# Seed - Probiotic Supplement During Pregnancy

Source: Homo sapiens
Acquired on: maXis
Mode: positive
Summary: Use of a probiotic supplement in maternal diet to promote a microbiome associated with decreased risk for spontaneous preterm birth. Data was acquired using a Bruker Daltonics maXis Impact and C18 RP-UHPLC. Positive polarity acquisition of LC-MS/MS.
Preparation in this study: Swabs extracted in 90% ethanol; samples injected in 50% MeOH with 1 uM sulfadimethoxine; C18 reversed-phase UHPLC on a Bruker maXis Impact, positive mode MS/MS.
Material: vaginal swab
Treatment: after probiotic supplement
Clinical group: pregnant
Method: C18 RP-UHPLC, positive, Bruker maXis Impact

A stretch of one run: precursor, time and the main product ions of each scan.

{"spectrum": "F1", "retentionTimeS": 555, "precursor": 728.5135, "mz": [728.5138, 184.0744, 725.8429, 725.5142, 726.1841, 339.2975, 726.5174, 337.1137, 587.5645, 682.5087, 340.2919, 585.5419, 666.4975, 725.1764, 562.5360, 543.5064, 311.2984, 726.4060], "intensity": [100, 13, 9, 9, 7, 4, 3, 2, 2, 2, 1, 1, 1, 1, 1, 1, 1, 1]}

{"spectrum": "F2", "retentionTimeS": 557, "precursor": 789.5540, "mz": [789.5516, 184.0742, 185.0767, 786.5723, 786.6191, 601.5396, 787.5554, 284.8167, 339.2951, 787.4445], "intensity": [100, 35, 9, 8, 8, 8, 7, 4, 3, 3]}

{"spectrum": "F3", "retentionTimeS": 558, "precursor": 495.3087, "mz": [495.3089, 318.7911, 381.8115, 363.8007], "intensity": [100, 4, 2, 2]}

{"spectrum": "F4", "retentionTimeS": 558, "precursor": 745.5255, "mz": [745.5239, 184.0751, 603.5471, 742.5362, 604.5497, 743.4724, 743.5223, 605.5528, 185.0797], "intensity": [100, 8, 6, 5, 3, 2, 2, 1, 1]}

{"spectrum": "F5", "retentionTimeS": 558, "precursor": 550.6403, "mz": [550.6412, 311.2991, 298.3549, 548.6340, 184.8938, 339.3304], "intensity": [100, 4, 4, 2, 2, 2]}

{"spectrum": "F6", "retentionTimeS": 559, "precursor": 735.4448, "mz": [339.2953, 735.4487, 184.0749, 340.2987, 311.2993, 185.0775, 364.2677, 732.5696, 733.5563, 592.5497, 184.8872, 499.3715, 732.5096, 284.8193, 733.5032, 135.1166, 693.9455], "intensity": [100, 90, 84, 33, 12, 11, 8, 8, 7, 7, 6, 6, 6, 5, 5, 5, 4]}

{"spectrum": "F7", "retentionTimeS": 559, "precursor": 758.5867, "mz": [184.0742, 758.5884, 185.0753, 614.5723, 575.5135, 502.3022], "intensity": [100, 9, 5, 4, 3, 3]}

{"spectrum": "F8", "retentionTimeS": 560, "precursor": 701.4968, "mz": [701.4958, 339.2945, 184.0740, 340.2969, 561.5372, 364.2683, 279.2715, 266.2874, 311.2625, 265.2567, 562.5342, 97.1009, 109.1013, 111.1161, 185.0773, 135.1162, 365.2740, 121.1030], "intensity": [100, 37, 14, 7, 6, 6, 5, 3, 3, 2, 2, 1, 1, 1, 1, 1, 1, 1]}

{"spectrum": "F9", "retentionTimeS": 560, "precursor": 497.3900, "mz": [497.3906, 318.7918, 494.5651, 336.8120, 184.8895], "intensity": [100, 11, 8, 7, 5]}

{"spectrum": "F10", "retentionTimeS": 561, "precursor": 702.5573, "mz": [339.2943, 184.0744, 340.2989, 364.2674, 561.5373, 279.2704, 266.2863, 562.5368, 311.2615, 365.2721, 135.1152, 97.1014, 121.1000, 265.2561, 341.3017, 109.1006, 111.1167, 83.0849, 308.3005, 185.0772], "intensity": [100, 59, 22, 20, 12, 11, 8, 7, 6, 6, 5, 5, 5, 4, 4, 4, 4, 4, 4, 3]}

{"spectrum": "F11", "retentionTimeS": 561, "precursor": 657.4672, "mz": [657.4688, 655.4222], "intensity": [100, 1]}

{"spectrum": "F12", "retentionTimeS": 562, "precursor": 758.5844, "mz": [184.0743, 185.0763, 614.5712, 339.2938], "intensity": [100, 8, 6, 5]}

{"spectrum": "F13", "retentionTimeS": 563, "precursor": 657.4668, "mz": [657.4690, 654.4803, 311.2958, 284.8232, 655.4501, 207.0157, 184.8903], "intensity": [100, 2, 2, 1, 1, 1, 1]}

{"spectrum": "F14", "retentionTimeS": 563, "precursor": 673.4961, "mz": [673.4993, 184.0745, 671.4596, 242.8494, 311.2624], "intensity": [100, 5, 4, 2, 1]}

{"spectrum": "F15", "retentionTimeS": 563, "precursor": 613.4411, "mz": [613.4408, 611.3635, 284.8167], "intensity": [100, 1, 1]}

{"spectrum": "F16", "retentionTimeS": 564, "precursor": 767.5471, "mz": [767.5430, 184.0756, 764.5187, 629.5648, 311.2995, 164.0117, 630.5723, 765.5048], "intensity": [100, 12, 5, 5, 4, 3, 3, 3]}

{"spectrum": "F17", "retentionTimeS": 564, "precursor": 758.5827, "mz": [184.0746, 614.5705, 339.2944, 164.0084], "intensity": [100, 7, 4, 4]}

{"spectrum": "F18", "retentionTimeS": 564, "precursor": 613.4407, "mz": [613.4407, 611.4177, 329.1673], "intensity": [100, 1, 1]}

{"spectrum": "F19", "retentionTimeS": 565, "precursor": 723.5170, "mz": [723.5166, 681.4955, 164.0083, 339.2951, 120.9654, 720.5192, 585.5314, 542.5163, 682.5008, 279.2764, 587.5540, 81.0708, 441.2442, 666.4990, 184.0755], "intensity": [100, 7, 6, 4, 3, 3, 3, 2, 2, 2, 2, 2, 1, 1, 1]}

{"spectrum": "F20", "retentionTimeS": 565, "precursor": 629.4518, "mz": [627.4437, 311.3006, 184.8901, 626.3545, 355.0757], "intensity": [100, 90, 79, 46, 41]}

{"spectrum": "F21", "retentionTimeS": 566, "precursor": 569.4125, "mz": [569.4133], "intensity": [100]}

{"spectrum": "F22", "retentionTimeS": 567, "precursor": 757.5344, "mz": [757.5331, 184.0746, 613.5692, 614.5705, 185.0807, 615.5612, 502.2967], "intensity": [100, 45, 9, 6, 2, 2, 2]}

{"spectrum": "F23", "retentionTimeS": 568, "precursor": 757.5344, "mz": [757.5326, 184.0742, 613.5682, 614.5687, 185.0778, 339.3298, 575.5161, 330.2792, 339.2987, 85.1013, 340.3370, 755.5443, 125.0018], "intensity": [100, 37, 9, 3, 3, 2, 2, 1, 1, 1, 1, 1, 1]}

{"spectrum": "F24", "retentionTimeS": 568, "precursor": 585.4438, "mz": [585.4437, 583.4012, 558.0282, 311.2972, 583.4540, 177.1344], "intensity": [100, 2, 2, 2, 1, 1]}

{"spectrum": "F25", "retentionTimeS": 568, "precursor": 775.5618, "mz": [775.5679, 733.5304, 773.5592], "intensity": [100, 1, 1]}

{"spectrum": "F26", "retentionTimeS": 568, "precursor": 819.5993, "mz": [819.5979, 817.5390, 817.5893], "intensity": [100, 4, 3]}

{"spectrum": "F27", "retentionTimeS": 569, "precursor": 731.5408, "mz": [731.5408, 184.0741, 339.2936, 337.2778, 591.5459, 340.3024, 659.4876], "intensity": [100, 5, 4, 1, 1, 1, 1]}

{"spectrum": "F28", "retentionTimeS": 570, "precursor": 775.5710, "mz": [775.5685, 184.0746, 733.5272, 734.5331, 773.4789, 772.5476, 636.5546, 635.5557, 164.0119, 721.4930, 613.5621, 773.5585, 725.5126, 242.8448], "intensity": [100, 2, 2, 1, 1, 1, 1, 1, 1, 1, 1, 1, 1, 1]}

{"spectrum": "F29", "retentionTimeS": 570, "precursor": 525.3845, "mz": [525.3849, 522.6043, 523.6069, 184.8886, 507.4225], "intensity": [100, 21, 14, 4, 4]}

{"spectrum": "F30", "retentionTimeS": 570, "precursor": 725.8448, "mz": [725.8452, 339.3293, 339.2920, 164.0081, 681.4957, 337.2742, 184.0736, 585.5278, 340.3361, 587.5375, 338.2889, 311.2921, 542.4949, 149.1337, 279.2704, 392.2999, 685.4589, 682.4982, 649.3926, 93.0677, 666.4867, 723.4832, 544.5135, 390.2771, 120.9649, 659.4832, 312.3026, 709.5604], "intensity": [100, 17, 15, 11, 9, 7, 7, 6, 4, 4, 4, 3, 3, 3, 3, 3, 3, 3, 3, 3, 3, 3, 2, 2, 2, 2, 2, 2]}

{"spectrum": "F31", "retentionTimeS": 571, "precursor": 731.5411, "mz": [731.5413, 184.0742, 339.2930, 337.2780, 340.2959, 591.5433, 185.0767, 383.1291, 592.5471], "intensity": [100, 12, 8, 3, 3, 2, 1, 1, 1]}

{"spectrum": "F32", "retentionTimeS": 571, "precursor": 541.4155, "mz": [541.4156, 539.3645, 284.8159, 184.8903, 283.2662], "intensity": [100, 14, 3, 3, 2]}

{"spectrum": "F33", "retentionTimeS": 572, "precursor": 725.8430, "mz": [725.8436, 337.2793, 339.2918, 681.4884, 723.4825, 279.2684, 587.5504, 120.9669, 164.0095, 390.2867, 467.3133, 95.0840, 561.5283, 121.0998, 145.9957, 722.4902, 340.2982, 184.0746, 586.5284, 383.1325, 307.3028, 588.5515, 97.1000, 265.2543, 149.1319, 682.5020, 649.3956], "intensity": [100, 20, 15, 10, 6, 6, 5, 4, 4, 3, 3, 3, 3, 3, 3, 3, 3, 2, 2, 2, 2, 2, 2, 2, 2, 2, 2]}

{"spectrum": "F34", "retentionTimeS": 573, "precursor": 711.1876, "mz": [709.1794, 708.1822, 711.1795, 692.6654, 707.1843], "intensity": [100, 96, 18, 4, 3]}

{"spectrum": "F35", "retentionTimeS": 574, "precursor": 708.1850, "mz": [708.1827, 184.0742, 706.4992, 357.0746, 692.6666, 706.1597, 108.0852, 280.2676, 358.0769, 175.1323, 564.5514, 298.2787, 674.6508, 99.0803, 262.2586, 115.0742, 117.0917, 679.4687, 121.1021, 621.4397, 342.7751, 373.1074, 356.0775], "intensity": [100, 6, 4, 3, 3, 2, 2, 2, 2, 2, 2, 1, 1, 1, 1, 1, 1, 1, 1, 1, 1, 1, 1]}

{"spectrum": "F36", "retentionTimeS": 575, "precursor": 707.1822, "mz": [707.1815, 184.0729, 340.2973, 339.2937, 692.6699, 704.5161, 563.5480, 280.2673, 564.5511, 357.0769, 157.1235, 703.5187, 705.5252, 185.0791, 117.0925, 266.2863, 81.0690, 365.2643, 355.0750, 135.1159, 299.0848, 283.0503, 364.2729, 97.0633, 703.4697, 506.3428], "intensity": [100, 14, 7, 6, 5, 4, 4, 4, 2, 2, 2, 2, 2, 2, 2, 2, 2, 2, 1, 1, 1, 1, 1, 1, 1, 1]}

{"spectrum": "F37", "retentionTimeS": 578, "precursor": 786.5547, "mz": [786.5538, 184.0736, 784.5971], "intensity": [100, 37, 3]}

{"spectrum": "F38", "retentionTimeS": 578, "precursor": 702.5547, "mz": [339.2927, 184.0740, 563.5490, 364.2671, 340.2969, 561.5358, 279.2693, 564.5547, 308.2976, 311.2604, 117.0891, 562.5375, 135.1190, 341.3019, 123.1169, 265.2560, 175.1346, 337.2784, 185.0777, 149.1301, 121.0989, 261.2591, 95.0852, 266.2863, 280.2717, 109.0999, 365.2698], "intensity": [100, 45, 34, 18, 17, 15, 11, 8, 8, 6, 6, 6, 6, 6, 5, 5, 4, 4, 4, 4, 4, 4, 4, 4, 3, 3, 3]}

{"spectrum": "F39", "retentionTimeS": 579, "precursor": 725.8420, "mz": [725.8428, 337.2790, 339.2921, 164.0072, 392.3025, 681.5027, 587.5462, 109.1007, 184.0743, 95.0838, 307.3026, 561.5353, 107.0840, 265.2556, 284.8154, 279.2623, 684.5366, 588.5576, 409.2701, 683.5003, 393.2966, 682.5120], "intensity": [100, 13, 7, 3, 3, 3, 2, 2, 2, 2, 2, 2, 1, 1, 1, 1, 1, 1, 1, 1, 1, 1]}

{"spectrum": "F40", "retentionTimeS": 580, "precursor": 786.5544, "mz": [786.5518, 184.0739, 784.5965, 185.0765, 783.8900, 601.5226, 783.5505], "intensity": [100, 27, 3, 2, 1, 1, 1]}

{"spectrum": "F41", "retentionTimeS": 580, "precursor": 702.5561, "mz": [339.2921, 563.5510, 184.0744, 340.2968, 564.5532, 561.5302, 364.2624, 117.0908, 279.2704, 341.2988, 308.2973, 121.1016, 265.2555, 311.2579, 562.5341, 149.1300, 699.5149, 175.1300, 266.2920, 107.0806, 85.1003, 280.2754, 233.1711, 109.0955, 355.0733, 83.0818, 184.8891, 312.2654], "intensity": [100, 50, 49, 28, 21, 20, 15, 9, 9, 7, 7, 7, 6, 6, 6, 5, 5, 4, 4, 4, 4, 4, 4, 4, 3, 3, 3, 3]}

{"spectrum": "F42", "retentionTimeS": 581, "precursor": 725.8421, "mz": [725.8433, 337.2786, 164.0103, 339.2943, 184.0740, 683.5096, 681.5024, 338.2769, 392.2952, 294.3215, 587.5468, 263.2418, 307.3050, 95.0843, 279.2712, 723.5232, 99.0812, 308.3110, 684.5077, 563.5460, 561.5317, 135.1209, 666.4956, 460.2966, 562.5364, 588.5387, 723.9813], "intensity": [100, 11, 7, 4, 4, 3, 3, 2, 2, 2, 2, 2, 2, 2, 1, 1, 1, 1, 1, 1, 1, 1, 1, 1, 1, 1, 1]}

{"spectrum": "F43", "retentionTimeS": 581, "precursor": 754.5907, "mz": [613.5644, 184.0738, 614.5657, 615.5651, 330.2832, 425.3028, 502.2935, 751.5469, 337.1085, 113.1317, 163.1483, 127.1511], "intensity": [100, 85, 43, 16, 9, 8, 6, 6, 5, 5, 4, 4]}

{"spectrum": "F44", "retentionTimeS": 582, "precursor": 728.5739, "mz": [725.8419, 725.5081, 726.1766, 726.5139, 726.8474, 184.0726, 337.2768, 338.2793, 339.2901, 683.5065], "intensity": [100, 84, 72, 32, 14, 10, 9, 6, 5, 3]}

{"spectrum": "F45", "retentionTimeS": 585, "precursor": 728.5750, "mz": [725.8411, 725.5087, 726.1748, 726.5132, 726.8484, 337.2769, 184.0735, 683.5102, 684.5128, 339.2946], "intensity": [100, 75, 71, 30, 14, 9, 8, 4, 3, 3]}

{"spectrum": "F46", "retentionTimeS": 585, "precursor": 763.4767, "mz": [763.4750, 184.0738, 337.2799, 761.3693, 760.3809, 761.5403, 164.0072, 115.9636], "intensity": [100, 17, 16, 8, 6, 4, 4, 4]}

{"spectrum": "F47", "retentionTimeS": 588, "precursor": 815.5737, "mz": [815.5733, 184.0742, 117.0895, 175.1340], "intensity": [100, 2, 1, 1]}

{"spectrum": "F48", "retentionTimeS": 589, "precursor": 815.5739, "mz": [815.5728, 184.0729, 813.5656, 603.5344], "intensity": [100, 2, 1, 1]}

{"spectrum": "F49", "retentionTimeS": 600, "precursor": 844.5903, "mz": [844.5930, 264.2715, 841.9290, 842.2606, 841.5931, 842.5967, 265.2729, 184.0728, 660.6725, 823.7507, 282.2766, 190.8972, 252.2693], "intensity": [100, 29, 20, 12, 9, 9, 8, 3, 3, 2, 2, 2, 2]}

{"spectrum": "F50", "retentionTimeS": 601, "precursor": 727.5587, "mz": [725.8418, 725.5073, 683.5093, 589.5670, 727.5523, 563.5460, 164.0079, 684.5125, 184.0742], "intensity": [100, 93, 10, 9, 7, 7, 6, 5, 4]}

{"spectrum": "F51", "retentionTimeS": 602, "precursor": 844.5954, "mz": [844.5925, 264.2693, 841.9247, 841.5884, 842.2607, 842.5923, 265.2729, 660.6680, 252.2704, 842.9320, 282.2781, 661.6797, 643.6714, 823.7285, 824.7395, 631.6652, 645.6861, 783.2001], "intensity": [100, 19, 9, 9, 6, 5, 5, 2, 2, 2, 2, 2, 2, 1, 1, 1, 1, 1]}
